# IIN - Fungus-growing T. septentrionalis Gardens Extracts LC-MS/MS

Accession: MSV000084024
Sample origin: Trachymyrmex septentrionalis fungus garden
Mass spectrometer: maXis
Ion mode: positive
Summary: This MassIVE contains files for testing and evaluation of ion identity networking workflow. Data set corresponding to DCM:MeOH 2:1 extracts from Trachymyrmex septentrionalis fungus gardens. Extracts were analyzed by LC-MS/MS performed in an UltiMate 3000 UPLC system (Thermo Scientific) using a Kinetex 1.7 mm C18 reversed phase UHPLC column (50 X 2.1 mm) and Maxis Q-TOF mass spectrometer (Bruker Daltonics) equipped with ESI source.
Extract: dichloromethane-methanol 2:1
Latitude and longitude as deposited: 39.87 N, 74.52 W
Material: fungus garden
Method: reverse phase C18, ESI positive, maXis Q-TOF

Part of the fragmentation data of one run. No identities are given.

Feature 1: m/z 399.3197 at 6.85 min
105.065  45
119.083  43
121.101  86
133.097  78
135.111  71
137.059  100
147.121  43
159.079  55
177.121  65
183.112  43
185.108  47
203.161  44
205.140  49
205.160  44
213.124  66
215.177  45
216.012  46
216.105  45
261.184  49
296.323  44
313.203  45
322.249  46

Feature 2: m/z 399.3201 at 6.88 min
95.091  51
107.084  30
115.957  20
119.081  14
121.104  22
124.125  15
137.136  25
147.118  20
149.135  100
150.130  15
161.143  15
162.109  14
163.148  27
177.127  14
191.176  36
192.995  16
195.138  14
209.157  35
219.214  14
278.012  14
348.988  14
397.234  19

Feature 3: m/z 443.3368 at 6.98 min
105.068  6
133.100  11
135.086  8
135.116  6
139.117  6
147.115  8
155.083  7
175.113  6
189.110  6
191.179  6
225.156  6
235.095  8
238.173  6
245.163  7
259.177  9
269.231  6
285.223  7
295.199  6
316.229  7
323.192  6
339.309  6
443.333  100

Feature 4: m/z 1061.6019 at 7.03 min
607.254  100
608.255  42
609.266  10
610.257  3

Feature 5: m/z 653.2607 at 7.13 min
120.075  14
125.061  24
133.103  14
146.109  16
198.077  15
198.141  15
259.159  18
313.169  15
328.286  14
377.176  14
535.225  15
566.253  100
566.508  14
567.247  28
568.254  17
575.228  21
580.231  22
593.230  37
613.336  14
621.280  15
651.373  19
651.450  70

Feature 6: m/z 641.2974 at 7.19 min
207.099  16
234.170  17
240.203  17
275.220  16
277.164  22
277.221  24
331.224  42
505.210  17
537.207  19
547.250  21
552.241  28
563.238  17
567.198  20
589.229  18
594.241  20
604.254  16
607.248  22
609.266  18
623.268  17
639.235  27
639.276  34
641.301  100

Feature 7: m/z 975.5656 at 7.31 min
139.048  4
228.161  2
279.234  3
313.275  5
333.238  3
364.225  3
382.234  4
419.309  3
424.242  4
482.306  3
515.325  6
520.241  2
609.276  4
611.467  5
612.464  2
641.390  3
645.179  3
681.331  9
697.347  6
918.486  3
973.562  3
975.560  100

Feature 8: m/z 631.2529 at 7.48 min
123.117  11
175.101  10
205.177  10
233.217  9
261.118  10
273.182  15
317.217  11
494.731  9
511.241  10
537.169  11
537.223  100
538.220  51
539.230  14
540.196  9
555.249  32
556.231  34
581.209  35
587.268  26
588.263  11
589.031  11
613.247  25
631.248  58

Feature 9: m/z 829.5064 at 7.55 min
173.133  21
184.075  100
201.083  19
221.133  11
269.177  13
314.285  12
335.120  11
343.151  17
351.221  11
353.197  12
485.329  11
505.299  11
505.428  11
507.396  22
519.301  11
520.300  17
551.290  22
588.453  14
590.728  15
609.793  14
775.576  12
783.508  11

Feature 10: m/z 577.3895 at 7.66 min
109.101  18
119.084  38
121.099  28
123.113  17
139.111  23
151.071  24
159.115  31
161.130  22
177.162  37
189.163  30
193.119  24
201.164  81
203.180  100
205.162  74
206.167  18
207.175  24
219.173  29
221.193  47
227.184  21
268.236  18
407.339  17
409.344  38

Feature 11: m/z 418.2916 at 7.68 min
107.084  11
110.067  18
119.085  9
121.099  14
133.108  12
137.057  11
145.098  10
149.138  16
179.106  12
183.173  14
189.091  12
189.133  10
237.120  9
248.167  7
306.162  21
307.169  8
335.176  9
336.263  10
403.310  11
415.275  7
416.278  10
418.294  100

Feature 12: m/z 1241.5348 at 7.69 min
107.047  1
147.039  3
259.174  1
313.188  1
407.317  1
409.332  1
497.726  1
593.269  4
594.271  1
621.152  1
621.267  100
621.346  2
622.271  38
622.359  1
622.892  1
623.278  17
624.284  6
639.273  1
646.275  1
675.394  1
686.503  1

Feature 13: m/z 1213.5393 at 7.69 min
147.045  2
169.083  2
312.230  2
590.356  3
591.263  7
593.277  100
594.227  3
594.279  51
595.284  14
596.293  3
597.434  2
610.262  2
621.272  12
622.277  2
623.289  6
624.312  2
643.238  2
749.472  2
838.322  2
1129.724  2
1209.779  2
1211.745  2

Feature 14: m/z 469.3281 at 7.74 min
95.073  7
111.080  7
131.973  7
140.073  7
159.073  10
166.099  7
168.059  7
175.148  8
181.121  6
191.175  6
201.134  10
205.126  7
215.145  7
215.183  8
259.097  9
275.261  6
281.187  7
379.376  6
405.310  7
425.346  6
432.029  6
469.328  100

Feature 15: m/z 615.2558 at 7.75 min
95.088  5
147.102  5
149.098  12
149.130  6
155.091  5
164.065  4
177.083  7
222.150  6
243.217  4
265.716  4
299.195  6
300.200  7
321.168  4
415.400  4
488.374  4
537.221  4
539.239  100
540.243  31
541.247  5
612.406  40
612.912  32
613.404  6

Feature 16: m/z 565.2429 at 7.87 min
165.084  6
166.170  6
210.049  6
217.117  6
237.147  6
241.143  6
245.151  9
310.308  6
420.200  8
475.243  10
493.236  13
494.228  9
503.243  36
504.253  19
521.244  22
522.259  7
537.253  15
562.404  6
563.203  6
563.264  10
563.359  7
565.247  100

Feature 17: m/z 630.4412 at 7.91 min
115.072  70
117.093  39
149.127  20
157.122  15
173.137  22
175.130  45
220.102  16
223.166  23
301.178  16
307.195  18
371.143  25
389.254  100
411.362  21
447.292  32
503.324  19
505.332  25
506.332  26
522.292  15
563.369  23
564.375  36
621.396  35
622.426  16

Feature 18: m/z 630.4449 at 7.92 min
117.093  48
175.133  71
207.218  36
231.237  37
251.179  37
265.190  42
297.256  36
308.150  52
331.205  40
337.284  35
371.154  38
373.164  41
379.277  40
389.258  88
411.356  36
447.288  100
448.298  53
505.331  38
506.336  47
563.375  59
627.433  40
628.480  36

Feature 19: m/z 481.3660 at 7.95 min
109.100  5
118.073  4
123.115  9
135.113  5
137.056  4
140.074  11
143.105  5
155.015  5
159.114  5
164.143  5
173.129  5
175.071  5
179.190  5
187.147  5
215.059  4
223.059  5
259.203  5
282.131  4
417.347  4
421.276  4
441.363  4
481.363  100

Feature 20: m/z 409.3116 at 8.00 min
121.099  38
152.029  34
173.100  46
183.113  100
185.089  30
187.108  31
191.107  70
195.118  54
197.131  41
199.145  61
213.119  47
221.134  54
223.145  49
238.175  30
239.146  50
247.148  38
249.171  33
265.152  34
267.169  35
321.257  38
363.298  68
392.300  55

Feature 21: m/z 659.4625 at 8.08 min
117.091  42
157.127  29
175.131  42
291.214  24
309.231  18
331.207  37
332.246  19
389.249  98
429.284  24
445.291  22
447.292  52
448.291  27
505.336  100
515.244  33
561.368  32
563.384  35
564.377  29
575.263  64
621.412  33
642.543  19
657.431  38
657.502  18

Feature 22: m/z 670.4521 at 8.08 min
117.089  3
141.097  3
175.131  3
243.216  3
273.204  4
311.149  8
331.284  3
333.233  3
335.214  3
361.100  3
375.099  3
393.124  8
401.116  4
447.331  3
456.263  4
508.357  3
568.429  5
653.651  3
667.305  3
667.456  3
667.647  3
670.455  100

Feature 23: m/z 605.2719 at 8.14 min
145.029  4
177.054  25
177.085  2
178.058  3
460.224  1
473.231  2
474.237  1
485.233  1
486.245  1
487.208  1
487.249  5
488.252  2
518.232  1
545.252  12
546.265  8
546.373  1
547.257  3
559.450  1
573.246  1
589.372  1
603.424  1
605.275  100

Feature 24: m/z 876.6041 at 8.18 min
246.227  7
250.254  6
262.251  70
263.254  17
272.252  14
280.266  5
310.267  6
377.317  13
441.372  100
442.369  10
451.316  31
452.323  11
504.474  13
516.472  40
517.481  12
518.480  5
534.484  36
535.478  8
536.486  5
696.544  5
697.554  8
858.578  6

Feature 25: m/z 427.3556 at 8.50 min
109.103  10
121.069  4
145.101  9
147.114  5
149.128  10
157.097  7
159.116  11
163.108  6
171.116  11
173.135  6
177.089  7
177.125  6
191.105  11
201.123  4
205.120  5
251.176  5
253.192  7
391.331  6
409.346  8
410.344  6
425.311  4
427.352  100

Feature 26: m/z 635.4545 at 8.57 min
111.046  3
117.033  4
145.026  16
148.197  3
176.116  3
177.054  100
178.060  14
179.035  3
199.142  2
208.148  3
228.175  3
247.174  2
335.304  3
353.224  2
359.238  3
391.159  2
391.255  9
507.370  3
605.443  3
632.412  4
632.935  3
633.420  4

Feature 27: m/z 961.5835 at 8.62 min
121.100  5
165.165  6
173.088  5
237.032  5
241.202  5
291.126  5
297.241  7
409.155  7
429.296  5
429.368  16
430.376  10
485.341  5
532.357  6
580.390  5
681.361  5
683.358  9
947.627  5
958.610  6
959.556  11
959.638  4
959.712  5
961.577  100

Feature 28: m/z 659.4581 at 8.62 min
109.099  12
166.089  11
167.072  12
185.160  11
193.086  14
269.152  28
278.133  11
306.198  14
334.130  14
335.212  15
347.134  13
353.203  30
384.380  10
417.263  21
417.289  19
465.341  21
547.339  30
577.436  17
578.464  15
599.435  39
600.450  22
657.446  100

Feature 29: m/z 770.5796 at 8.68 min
105.069  10
131.090  9
181.164  11
184.073  43
261.225  11
273.221  12
278.252  30
279.251  10
290.249  100
291.234  13
291.252  14
300.288  16
308.261  42
309.259  16
342.300  9
376.319  24
377.325  10
572.505  20
573.523  11
574.522  7
590.519  45
591.513  13

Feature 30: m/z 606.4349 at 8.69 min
173.129  18
175.163  12
192.073  14
216.140  15
217.124  12
258.160  14
276.160  69
304.153  52
305.163  16
322.166  100
323.167  39
324.178  16
416.278  14
427.361  11
434.297  31
435.294  23
536.355  11
546.424  25
547.274  19
548.279  30
588.457  12
606.440  43

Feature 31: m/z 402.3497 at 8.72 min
108.056  3
135.077  5
136.049  20
137.059  100
138.067  27
139.082  4
149.063  6
149.095  9
150.068  11
151.076  7
161.096  4
163.075  26
163.107  3
164.076  5
177.090  90
177.128  3
178.094  15
179.092  7
191.106  30
192.113  11
206.129  3
402.347  17

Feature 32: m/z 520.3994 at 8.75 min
95.084  6
99.042  7
135.140  6
149.096  22
173.094  9
181.119  8
190.125  8
191.103  19
204.138  6
208.058  6
208.132  6
219.094  7
232.136  12
250.144  100
251.150  20
252.154  5
278.138  33
296.151  13
297.143  8
408.270  16
409.273  5
520.396  37

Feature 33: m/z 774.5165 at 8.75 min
117.091  6
175.136  8
184.074  47
244.175  6
260.157  6
270.134  5
288.161  8
306.161  7
316.139  7
334.170  19
447.290  4
613.495  4
654.470  7
679.458  5
696.500  4
712.475  7
714.483  22
715.502  9
771.482  4
771.540  4
772.498  8
774.507  100

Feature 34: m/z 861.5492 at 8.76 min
149.059  10
163.108  6
219.175  8
267.123  9
415.175  100
416.180  23
471.237  85
472.240  26
473.243  6
527.301  85
528.303  21
563.226  25
564.226  7
581.236  15
582.242  8
619.291  18
637.304  8
675.352  13
731.414  17
732.425  6
800.530  9
861.558  11

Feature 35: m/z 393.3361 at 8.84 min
109.030  43
115.038  8
123.044  7
125.061  3
127.040  100
128.043  4
141.055  11
155.071  7
165.092  5
169.083  9
179.104  4
183.102  22
197.116  10
211.133  10
225.146  9
239.160  8
253.179  6
267.198  9
268.196  5
281.214  5
337.282  3
393.335  6

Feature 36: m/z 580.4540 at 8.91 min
95.087  8
111.117  7
121.100  9
137.100  6
163.111  25
165.128  7
168.103  10
169.107  6
190.122  40
192.139  13
218.118  19
220.097  8
236.125  16
245.225  7
262.106  9
263.241  22
264.120  100
265.124  8
311.054  10
467.328  7
577.351  8
578.356  11

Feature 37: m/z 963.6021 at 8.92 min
107.053  4
125.106  4
153.058  3
159.120  7
162.151  4
261.216  5
313.266  5
335.256  5
342.284  3
450.215  4
459.240  4
513.366  4
519.256  3
573.480  3
600.497  4
681.339  3
686.367  5
930.503  3
959.612  4
960.681  3
961.733  4
963.597  100

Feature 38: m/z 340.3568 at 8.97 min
102.095  18
110.112  12
129.110  7
130.132  7
186.184  11
220.210  6
237.122  6
255.146  7
270.274  6
321.316  4
322.331  3
338.337  8
340.361  100

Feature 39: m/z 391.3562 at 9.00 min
107.087  25
123.079  27
125.060  62
125.102  35
127.041  21
137.099  48
138.094  22
139.077  33
149.022  32
167.102  42
181.122  58
195.139  40
209.154  30
215.146  36
254.162  21
265.216  20
267.178  45
268.180  100
269.186  22
335.289  23
373.353  22
391.358  85

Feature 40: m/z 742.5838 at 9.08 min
147.066  16
149.044  30
167.054  45
225.045  20
239.095  27
259.240  15
262.251  33
276.270  99
277.266  16
281.051  61
286.273  19
299.062  100
300.060  23
301.054  24
326.962  18
341.017  42
343.015  18
344.979  21
355.071  20
359.027  37
415.037  48
544.507  20

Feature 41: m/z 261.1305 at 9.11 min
123.077  8
142.079  11
200.153  9
203.082  7
228.998  12
261.132  100

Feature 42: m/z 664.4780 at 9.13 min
123.114  9
216.140  9
260.128  11
278.138  38
324.139  10
334.202  11
336.184  8
336.215  10
344.183  9
346.268  9
380.203  33
381.201  11
396.230  10
440.233  9
446.329  8
452.298  7
492.333  17
496.276  7
510.355  8
552.355  82
553.353  20
664.476  100

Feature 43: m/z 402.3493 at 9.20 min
107.050  4
108.057  5
135.118  6
136.053  47
137.060  100
138.067  35
139.073  10
149.094  11
150.065  20
153.088  11
163.075  23
167.101  4
177.091  91
178.094  9
181.126  10
181.162  4
191.105  15
192.116  5
209.154  5
223.172  4
335.291  4
402.346  47

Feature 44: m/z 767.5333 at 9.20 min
109.103  8
121.105  7
163.150  8
165.167  8
199.145  6
239.226  7
243.214  16
257.244  7
261.219  42
262.224  19
279.236  8
305.150  10
313.274  100
314.274  17
318.250  10
335.259  85
336.263  26
337.271  7
419.243  7
573.486  28
574.491  20
591.512  12

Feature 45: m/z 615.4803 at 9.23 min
150.064  4
151.078  6
167.069  5
169.050  24
169.091  7
177.087  100
179.036  6
179.073  9
189.128  5
193.118  57
195.064  11
196.069  9
197.081  10
209.129  5
223.058  17
241.067  24
242.076  5
265.173  4
309.206  15
337.234  22
469.341  16
497.383  7

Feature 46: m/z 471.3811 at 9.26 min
95.086  8
97.102  5
106.073  7
114.109  5
121.098  5
133.876  4
135.116  5
149.100  5
153.001  4
171.011  4
171.116  4
178.153  5
185.135  5
192.068  4
206.086  4
233.238  4
367.364  5
397.344  100
398.351  22
399.349  9
439.356  5
471.377  71

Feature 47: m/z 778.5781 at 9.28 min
95.014  2
137.062  2
165.099  2
184.073  8
189.095  1
217.189  2
261.223  3
335.218  2
335.256  3
341.311  5
348.291  3
421.338  2
429.340  1
435.282  2
496.322  2
584.397  1
719.557  2
732.393  1
774.517  2
775.518  3
776.547  4
778.586  100

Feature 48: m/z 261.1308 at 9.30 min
186.050  6
190.127  11
213.878  7
218.141  8
261.131  100

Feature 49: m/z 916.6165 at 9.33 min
123.119  11
131.084  9
150.097  7
187.036  9
189.136  7
298.127  8
313.279  11
314.167  8
533.252  8
548.241  8
591.262  11
608.259  10
611.280  9
623.266  9
778.576  8
856.582  16
857.593  15
899.530  10
913.569  10
914.602  26
914.674  9
916.612  100

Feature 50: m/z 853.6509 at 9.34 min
99.087  29
107.050  23
151.074  23
157.125  23
233.152  20
272.142  20
286.177  20
288.156  20
303.195  26
316.156  21
332.158  33
334.167  75
335.170  50
352.179  100
411.366  20
520.441  21
632.414  23
737.512  20
739.528  20
787.479  20
851.665  30
853.640  74

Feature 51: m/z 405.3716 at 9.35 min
95.084  10
107.085  9
109.065  9
111.080  35
137.059  21
139.075  72
149.096  7
151.076  8
153.092  36
165.095  7
167.107  13
179.104  11
181.123  30
195.138  22
209.158  10
223.172  11
237.184  22
265.226  8
279.231  16
293.255  11
387.362  6
405.376  100

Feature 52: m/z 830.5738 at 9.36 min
125.022  5
139.099  5
184.073  8
217.124  5
234.116  6
289.163  7
290.171  6
306.183  8
332.234  6
334.165  19
335.168  8
342.166  5
352.166  8
650.584  7
668.582  8
711.547  5
755.535  5
770.552  15
771.583  5
828.148  5
828.558  19
830.573  100

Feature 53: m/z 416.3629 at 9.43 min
97.102  6
107.049  6
122.073  6
131.087  5
135.084  5
139.076  5
149.103  4
150.065  35
151.075  100
152.077  6
152.099  6
153.052  5
162.139  4
163.076  9
177.092  15
178.113  5
186.113  5
191.109  55
290.218  4
359.301  5
374.310  6
416.366  56

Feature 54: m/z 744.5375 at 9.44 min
208.207  32
209.206  5
226.221  4
264.265  7
288.123  5
306.132  4
308.146  12
311.241  4
389.212  9
520.303  5
534.532  5
546.523  6
547.530  7
548.544  6
572.391  10
573.395  4
632.423  6
684.520  13
685.526  20
741.578  4
742.514  4
744.541  100

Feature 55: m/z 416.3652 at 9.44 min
95.089  29
109.070  9
121.097  9
149.082  14
150.065  27
151.076  100
160.115  7
162.068  8
173.137  11
187.115  13
191.106  27
192.113  9
243.174  6
249.147  9
261.185  10
273.178  5
338.345  6
375.172  9
414.416  6
416.364  46

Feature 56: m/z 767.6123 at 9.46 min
105.070  9
117.088  9
145.103  10
157.119  12
175.159  10
235.119  9
244.130  9
251.092  12
262.142  18
277.164  9
282.138  9
291.155  10
294.138  12
306.140  15
308.153  100
413.344  9
438.280  9
452.342  14
474.289  9
573.480  14
597.472  11
749.582  10

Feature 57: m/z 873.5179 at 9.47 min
121.100  10
125.083  5
130.166  7
165.083  5
173.091  6
191.101  9
219.178  5
233.173  6
275.196  7
277.213  8
278.251  6
323.233  5
389.265  5
513.449  8
586.351  6
813.489  6
814.509  10
855.501  6
871.471  6
871.567  17
871.647  6
873.519  100

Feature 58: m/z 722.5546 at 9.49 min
205.083  7
207.105  11
216.139  32
217.192  8
234.148  26
244.133  15
246.149  13
248.124  7
251.091  36
262.145  43
263.153  9
266.134  8
280.152  15
290.137  34
299.268  8
308.147  100
309.150  29
326.153  12
340.226  7
467.314  33
468.325  12
469.324  8

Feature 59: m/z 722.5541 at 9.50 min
147.115  8
174.128  6
216.139  14
218.157  10
234.150  23
244.133  15
246.149  6
247.107  8
251.093  8
262.144  29
263.146  13
273.137  6
278.139  6
280.155  9
288.124  7
290.140  26
306.132  5
308.149  100
309.152  15
467.311  20
705.502  6
719.505  5

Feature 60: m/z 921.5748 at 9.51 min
185.110  9
339.287  9
520.252  14
582.240  16
583.246  29
584.261  14
593.304  14
594.241  9
595.246  9
624.284  8
625.261  29
626.277  19
641.262  10
642.279  36
643.277  100
644.274  30
645.289  9
907.709  9
917.644  8
918.641  9
919.543  31
921.581  96
